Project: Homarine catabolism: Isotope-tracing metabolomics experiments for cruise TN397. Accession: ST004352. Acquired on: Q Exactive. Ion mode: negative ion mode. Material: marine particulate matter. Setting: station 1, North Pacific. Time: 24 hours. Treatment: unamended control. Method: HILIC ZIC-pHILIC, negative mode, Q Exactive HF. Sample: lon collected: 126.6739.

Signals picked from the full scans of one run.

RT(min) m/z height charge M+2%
15.04 160.0510 2.2e5 - -
15.04 123.0191 1.9e5 - -
15.04 198.0783 1.5e5 - -
15.04 72.9919 1.3e5 - -
15.07 154.9649 4.6e5 - -
15.07 118.9411 4.0e5 - -
15.07 96.7133 1.9e5 - -
15.07 112.9982 1.6e5 - -
15.09 78.9178 1.1e5 - -
15.14 147.0305 9.3e4 - -
15.17 112.0142 4.6e4 - -
15.20 115.0046 4.6e4 - -
15.22 61.0271 8.6e4 - -
15.23 169.0513 5.4e4 - -
15.25 61.0174 2.8e5 - -
15.25 96.9416 6.9e4 - -
15.26 191.0571 6.5e4 - -
15.29 115.0059 4.9e4 - -
15.31 128.9671 8.5e4 - -
15.31 61.0043 8.3e4 - -
15.31 63.9995 8.2e4 - -
15.31 176.0459 7.8e4 - -
15.31 196.0625 5.8e4 - -
15.31 123.0303 5.5e4 - -
15.31 214.0779 4.3e4 - -
15.33 191.0934 5.5e4 - -
15.34 190.0731 1.4e5 - -
15.34 216.0890 1.1e5 - -
15.34 135.0303 1.1e5 - -
15.34 156.0560 7.2e4 - -
15.34 155.0356 6.3e4 - -
15.34 159.0306 6.3e4 - -
15.34 177.0411 5.8e4 - -
15.34 143.0354 5.5e4 - -
15.34 119.0353 5.0e4 - -
15.34 121.0590 4.8e4 - -
15.34 207.0883 4.6e4 - -
15.34 148.0621 4.1e4 - -
15.36 188.0938 4.8e4 - -
15.37 82.9599 6.0e4 - -
